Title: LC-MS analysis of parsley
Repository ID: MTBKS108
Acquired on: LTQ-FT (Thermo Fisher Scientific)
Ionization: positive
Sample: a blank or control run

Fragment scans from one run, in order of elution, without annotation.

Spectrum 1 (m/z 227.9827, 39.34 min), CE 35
    186.949, 100
    191.199, 4
    209.167, 8
    210.139, 5

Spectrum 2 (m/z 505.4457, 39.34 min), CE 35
    170.921, 19
    174.924, 28
    185.188, 22
    255.189, 46
    293.108, 20
    303.140, 21
    313.084, 100
    331.125, 26
    378.175, 51
    444.475, 15
    463.898, 20
    481.792, 19
    486.857, 33
    488.316, 39

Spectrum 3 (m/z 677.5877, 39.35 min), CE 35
    290.984, 29
    310.874, 47
    369.096, 100
    381.328, 20
    446.310, 29
    614.978, 25
    635.772, 29
    639.757, 25

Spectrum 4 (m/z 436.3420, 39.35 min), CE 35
    149.137, 7
    159.143, 8
    197.069, 5
    283.118, 7
    286.985, 10
    295.158, 6
    305.328, 5
    325.300, 4
    391.136, 73
    392.088, 100
    404.888, 10
    406.046, 13
    419.493, 37
    422.819, 6

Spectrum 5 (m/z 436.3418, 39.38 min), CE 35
    391.019, 100

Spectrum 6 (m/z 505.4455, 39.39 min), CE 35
    213.244, 25
    254.903, 100
    283.184, 15
    309.336, 9
    313.104, 37
    407.113, 22
    414.987, 14
    423.002, 36
    444.717, 33
    448.839, 14
    460.079, 27
    469.746, 31
    487.267, 82
    490.241, 19

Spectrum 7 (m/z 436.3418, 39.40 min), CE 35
    193.080, 4
    260.788, 7
    283.037, 8
    333.294, 6
    374.311, 4
    392.071, 100
    393.878, 6
    419.319, 20

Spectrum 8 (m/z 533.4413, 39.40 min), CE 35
    340.961, 100
    399.320, 90
    420.393, 33
    431.244, 38
    487.810, 83
    489.009, 75
    489.989, 63
    492.065, 42
    515.250, 25
    516.196, 87

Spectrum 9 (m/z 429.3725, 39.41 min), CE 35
    165.141, 6
    175.050, 8
    207.074, 7
    221.124, 9
    235.098, 12
    275.212, 8
    289.264, 25
    323.243, 8
    327.336, 14
    369.342, 10
    373.426, 9
    387.024, 8
    387.958, 8
    411.393, 100

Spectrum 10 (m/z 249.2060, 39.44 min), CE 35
    100.923, 6
    114.919, 36
    116.975, 13
    172.992, 100
    175.057, 13
    202.972, 5
    207.966, 5
    231.102, 10

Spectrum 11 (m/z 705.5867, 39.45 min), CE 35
    289.187, 95
    513.520, 56
    566.130, 45
    590.979, 68
    599.901, 39
    650.958, 67
    659.241, 67
    687.302, 67
    694.416, 100
    696.313, 50

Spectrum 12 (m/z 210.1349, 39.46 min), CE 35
    193.091, 100

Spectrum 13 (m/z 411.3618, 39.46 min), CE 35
    159.177, 9
    229.038, 4
    255.307, 6
    258.303, 6
    273.328, 4
    301.366, 15
    325.005, 7
    355.331, 8
    371.851, 5
    395.463, 100

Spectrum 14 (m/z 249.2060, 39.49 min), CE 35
    114.948, 29
    172.970, 100
    175.144, 7
    203.033, 8
    207.237, 6
    207.968, 5
    230.987, 10

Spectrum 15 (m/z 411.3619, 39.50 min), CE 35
    121.041, 38
    150.997, 48
    157.050, 44
    163.145, 29
    175.206, 60
    176.988, 46
    183.158, 27
    203.092, 35
    242.927, 33
    245.009, 27
    253.260, 100
    281.331, 40
    327.305, 46
    370.233, 68

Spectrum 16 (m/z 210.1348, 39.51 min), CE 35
    193.151, 100

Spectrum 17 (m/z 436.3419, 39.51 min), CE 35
    133.083, 6
    152.875, 7
    187.014, 9
    283.279, 6
    331.826, 8
    391.210, 96
    392.243, 100
    395.931, 17
    401.405, 9
    402.224, 5
    413.793, 11
    419.218, 38
    422.262, 5
    427.794, 7

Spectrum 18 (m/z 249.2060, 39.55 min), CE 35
    114.981, 30
    173.060, 100
    175.104, 7
    231.073, 15

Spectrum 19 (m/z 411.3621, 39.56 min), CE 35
    147.087, 8
    159.186, 14
    162.997, 8
    197.073, 14
    201.153, 10
    214.011, 7
    257.195, 22
    271.342, 15
    275.157, 10
    365.315, 15
    370.038, 21
    383.421, 33
    393.483, 100
    404.103, 7

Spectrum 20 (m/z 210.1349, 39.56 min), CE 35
    193.037, 100

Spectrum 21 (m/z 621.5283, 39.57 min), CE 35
    283.167, 25
    313.097, 35
    388.286, 97
    420.026, 54
    439.951, 31
    539.284, 31
    549.888, 31
    592.694, 53
    599.651, 38
    603.059, 100
    603.747, 63
    604.353, 50
    613.672, 38

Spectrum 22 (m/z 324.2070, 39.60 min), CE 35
    268.132, 100

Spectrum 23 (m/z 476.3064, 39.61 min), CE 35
    459.298, 100

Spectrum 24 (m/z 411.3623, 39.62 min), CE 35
    143.162, 8
    157.084, 7
    211.123, 10
    253.084, 17
    255.156, 12
    267.142, 13
    271.230, 14
    281.270, 12
    295.071, 7
    299.264, 11
    369.797, 39
    370.738, 10
    388.878, 8
    393.306, 100

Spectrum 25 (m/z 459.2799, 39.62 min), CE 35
    133.066, 55
    176.991, 100
    183.169, 13
    221.095, 47
    265.244, 18
    327.300, 31
    371.287, 24
    413.205, 13
    414.155, 18
    415.153, 63
    437.984, 14
    439.203, 14
    441.331, 67
    451.367, 13

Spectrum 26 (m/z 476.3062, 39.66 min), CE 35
    459.321, 100

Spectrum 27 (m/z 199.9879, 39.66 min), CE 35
    158.802, 100
    182.100, 5

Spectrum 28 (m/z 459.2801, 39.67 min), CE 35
    132.982, 81
    176.964, 100
    235.250, 19
    265.111, 27
    325.681, 14
    327.299, 64
    330.230, 32
    352.391, 19
    353.279, 19
    371.285, 77
    415.249, 25
    438.139, 35
    441.022, 87
    442.353, 24

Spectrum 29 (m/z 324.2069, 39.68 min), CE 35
    212.093, 4
    268.153, 100
    269.170, 48

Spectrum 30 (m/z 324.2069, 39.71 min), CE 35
    268.137, 100
